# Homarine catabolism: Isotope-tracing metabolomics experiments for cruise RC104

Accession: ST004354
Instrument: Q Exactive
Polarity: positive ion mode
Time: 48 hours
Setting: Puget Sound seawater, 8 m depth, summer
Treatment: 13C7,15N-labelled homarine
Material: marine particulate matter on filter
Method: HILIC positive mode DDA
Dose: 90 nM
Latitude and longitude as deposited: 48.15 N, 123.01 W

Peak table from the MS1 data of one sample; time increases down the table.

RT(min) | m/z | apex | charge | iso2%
13.87 | 101.028 | 8.2e3 | - | -
13.87 | 301.952 | 7.8e3 | - | -
13.90 | 198.009 | 3.5e4 | - | -
13.90 | 284.197 | 3.1e4 | - | -
13.90 | 159.017 | 1.8e4 | - | -
13.90 | 418.951 | 1.3e4 | - | -
13.90 | 99.988 | 1.1e4 | - | -
13.90 | 273.126 | 1.1e4 | - | -
13.90 | 544.937 | 8.0e3 | - | -
13.92 | 663.861 | 1.2e4 | - | -
13.92 | 543.941 | 9.4e3 | - | -
13.92 | 214.974 | 8.4e3 | - | -
13.92 | 512.895 | 7.9e3 | - | -
13.92 | 409.984 | 7.7e3 | - | -
13.94 | 198.010 | 2.2e4 | - | -
13.94 | 96.958 | 1.9e4 | - | -
13.94 | 340.267 | 1.9e4 | - | -
13.94 | 114.956 | 1.0e4 | - | -
13.94 | 374.962 | 8.0e3 | - | -
13.96 | 95.050 | 4.5e4 | - | -
13.96 | 184.030 | 4.4e4 | - | -
13.96 | 137.980 | 1.3e4 | - | -
13.96 | 254.965 | 9.9e3 | - | -
13.96 | 97.085 | 9.8e3 | - | -
13.99 | 238.988 | 3.1e4 | - | -
13.99 | 334.089 | 1.3e4 | - | -
13.99 | 237.001 | 1.2e4 | - | -
14.01 | 159.017 | 2.0e4 | - | -
14.01 | 162.929 | 1.1e4 | - | -
14.01 | 649.881 | 8.4e3 | - | -
14.01 | 195.088 | 7.7e3 | - | -
14.04 | 247.960 | 1.8e4 | - | -
14.04 | 308.990 | 9.8e3 | - | -
14.04 | 142.004 | 8.4e3 | - | -
14.06 | 223.986 | 2.7e4 | - | -
14.06 | 307.956 | 1.5e4 | - | -
14.06 | 261.946 | 1.1e4 | - | -
14.08 | 62.982 | 9.7e3 | - | -
14.08 | 123.066 | 9.3e3 | - | -
14.08 | 95.086 | 8.5e3 | - | -
14.10 | 123.007 | 2.1e4 | - | -
14.10 | 212.938 | 1.0e4 | - | -
14.13 | 239.985 | 3.1e4 | - | -
14.13 | 219.989 | 1.9e4 | - | -
14.13 | 517.891 | 1.3e4 | - | -
14.13 | 558.917 | 1.0e4 | - | -
14.15 | 120.972 | 3.7e4 | 1 | -
14.15 | 159.017 | 1.8e4 | - | -
14.15 | 311.966 | 1.2e4 | - | -
14.15 | 304.937 | 9.3e3 | - | -
14.15 | 362.927 | 8.4e3 | - | -
14.15 | 684.255 | 8.3e3 | - | -
14.17 | 220.919 | 1.4e4 | - | -
14.17 | 114.105 | 1.2e4 | - | -
14.17 | 123.394 | 1.1e4 | - | -
14.17 | 390.939 | 9.8e3 | - | -
14.17 | 240.985 | 9.2e3 | - | -
14.17 | 123.055 | 9.2e3 | - | -
14.17 | 269.974 | 8.9e3 | - | -
14.17 | 181.163 | 7.8e3 | - | -
14.17 | 163.525 | 7.6e3 | - | -
14.20 | 73.085 | 5.8e4 | - | -
14.20 | 239.964 | 1.8e4 | - | -
14.20 | 273.253 | 1.5e4 | - | -
14.20 | 122.688 | 1.3e4 | - | -
14.20 | 415.981 | 9.6e3 | - | -
14.20 | 255.962 | 9.1e3 | - | -
14.20 | 164.612 | 7.7e3 | - | -
14.22 | 339.264 | 7.5e4 | - | -
14.22 | 157.979 | 2.6e4 | - | -
14.22 | 524.896 | 1.3e4 | - | -
14.22 | 261.143 | 1.1e4 | - | -
14.22 | 436.342 | 8.0e3 | - | -
14.25 | 154.948 | 2.0e4 | - | -
14.25 | 186.944 | 1.2e4 | - | -
14.25 | 315.998 | 9.5e3 | - | -
14.27 | 118.035 | 2.8e4 | - | -
14.27 | 130.933 | 1.6e4 | - | -
14.27 | 236.953 | 1.4e4 | - | -
14.27 | 304.993 | 1.1e4 | - | -
14.27 | 140.082 | 8.3e3 | - | -
14.27 | 91.543 | 7.9e3 | - | -
14.29 | 237.987 | 7.2e4 | - | -
14.29 | 253.965 | 2.7e4 | - | -
14.29 | 159.017 | 2.1e4 | - | -
14.29 | 190.956 | 1.8e4 | - | -
14.29 | 143.039 | 1.7e4 | - | -
14.29 | 368.957 | 1.2e4 | - | -
14.29 | 596.239 | 1.1e4 | - | -
14.29 | 289.958 | 8.1e3 | - | -
14.32 | 159.008 | 1.2e4 | - | -
14.34 | 198.009 | 1.9e4 | - | -
14.37 | 299.981 | 3.3e4 | - | -
14.37 | 240.956 | 1.7e4 | - | -
14.37 | 364.944 | 1.6e4 | - | -
14.39 | 95.050 | 4.7e4 | - | -
14.39 | 348.967 | 4.5e4 | 1 | 31
14.39 | 284.003 | 4.4e4 | - | -
14.39 | 257.153 | 1.5e4 | - | -
14.39 | 281.920 | 1.4e4 | - | -
14.39 | 142.938 | 1.2e4 | - | -
14.39 | 260.987 | 9.9e3 | - | -
14.41 | 194.084 | 6.1e4 | - | -
14.41 | 142.048 | 1.0e4 | - | -
14.41 | 266.977 | 8.2e3 | - | -
14.44 | 109.076 | 7.9e3 | - | -
14.48 | 180.073 | 1.4e4 | - | -
14.51 | 470.881 | 4.1e4 | - | -
14.51 | 123.100 | 4.0e4 | - | -
14.51 | 116.002 | 2.9e4 | - | -
14.51 | 339.345 | 2.5e4 | - | -
14.51 | 228.232 | 1.8e4 | - | -
14.51 | 231.992 | 1.5e4 | - | -
14.51 | 352.936 | 1.4e4 | - | -
14.51 | 178.997 | 1.3e4 | - | -
14.51 | 261.037 | 1.0e4 | - | -
14.51 | 173.021 | 1.0e4 | - | -
14.51 | 186.185 | 9.2e3 | - | -
14.53 | 254.973 | 1.9e4 | - | -
14.53 | 223.096 | 1.8e4 | - | -
14.53 | 464.877 | 1.6e4 | - | -
14.53 | 274.274 | 1.6e4 | - | -
14.53 | 256.263 | 1.4e4 | - | -
14.53 | 353.928 | 1.3e4 | - | -
14.55 | 95.050 | 5.3e4 | - | -
14.55 | 95.047 | 2.5e4 | - | -
14.55 | 220.133 | 2.0e4 | - | -
14.55 | 354.925 | 1.3e4 | - | -
14.55 | 61.048 | 1.3e4 | - | -
14.55 | 73.077 | 1.1e4 | - | -
14.55 | 206.990 | 9.2e3 | - | -
14.58 | 394.955 | 2.8e4 | - | -
14.58 | 164.136 | 2.2e4 | - | -
14.58 | 136.021 | 1.9e4 | - | -
14.58 | 245.020 | 1.7e4 | - | -
14.58 | 153.957 | 1.4e4 | - | -
14.58 | 279.159 | 1.2e4 | - | -
14.58 | 485.895 | 1.2e4 | - | -
14.60 | 367.958 | 7.8e4 | - | -
14.60 | 249.018 | 6.1e4 | - | -
14.60 | 823.490 | 3.3e4 | 1 | -
14.60 | 235.950 | 3.2e4 | - | -
14.60 | 511.895 | 3.0e4 | - | -
14.60 | 220.970 | 2.6e4 | - | -
14.60 | 90.526 | 2.5e4 | - | -
14.60 | 179.010 | 2.4e4 | - | -
14.60 | 249.025 | 1.9e4 | - | -
14.60 | 91.543 | 1.6e4 | - | -
14.60 | 91.055 | 1.6e4 | - | -
14.60 | 195.959 | 1.5e4 | - | -
14.60 | 513.892 | 1.5e4 | - | -
14.60 | 279.961 | 1.4e4 | - | -
14.60 | 223.012 | 1.1e4 | - | -
14.62 | 293.991 | 6.9e4 | - | -
14.62 | 364.014 | 6.5e4 | - | -
14.62 | 73.532 | 5.9e4 | - | -
14.62 | 826.884 | 5.2e4 | - | -
14.62 | 220.023 | 3.1e4 | - | -
14.62 | 393.962 | 2.7e4 | - | -
14.62 | 95.546 | 2.7e4 | - | -
14.62 | 215.089 | 2.4e4 | - | -
14.62 | 83.038 | 2.2e4 | - | -
14.62 | 219.978 | 2.2e4 | - | -
14.62 | 409.931 | 2.0e4 | - | -
14.62 | 134.032 | 1.9e4 | - | -
14.62 | 278.012 | 1.9e4 | - | -
14.62 | 609.862 | 1.7e4 | - | -
14.62 | 826.984 | 1.7e4 | - | -
14.62 | 132.999 | 1.6e4 | - | -
14.62 | 817.948 | 1.5e4 | - | -
14.62 | 716.832 | 1.4e4 | - | -
14.62 | 199.180 | 1.4e4 | - | -
14.62 | 252.021 | 1.4e4 | - | -
14.62 | 368.913 | 1.0e4 | - | -
14.62 | 73.078 | 8.1e3 | - | -
14.64 | 345.988 | 7.2e4 | - | -
14.64 | 367.971 | 6.5e4 | - | -
14.64 | 482.964 | 4.8e4 | - | -
14.64 | 276.053 | 4.5e4 | - | -
14.64 | 448.899 | 3.6e4 | - | -
14.64 | 690.970 | 3.5e4 | - | -
14.64 | 583.915 | 3.4e4 | - | -
14.64 | 814.900 | 2.6e4 | - | -
14.64 | 99.531 | 2.3e4 | - | -
14.64 | 130.159 | 2.3e4 | - | -
14.64 | 827.945 | 1.7e4 | - | -
14.64 | 83.536 | 1.7e4 | - | -
14.64 | 104.107 | 1.4e4 | - | -
14.64 | 702.852 | 1.3e4 | - | -
14.64 | 99.056 | 1.2e4 | - | -
14.64 | 251.014 | 1.1e4 | - | -
14.64 | 219.047 | 1.1e4 | - | -
14.64 | 73.040 | 1.1e4 | - | -
14.64 | 419.989 | 1.1e4 | - | -
14.64 | 374.932 | 1.1e4 | - | -
14.64 | 535.895 | 9.9e3 | - | -
14.64 | 563.893 | 9.1e3 | - | -
14.64 | 253.948 | 8.7e3 | - | -
14.65 | 650.500 | 7.5e4 | 1 | 31
14.65 | 469.918 | 5.5e4 | - | -
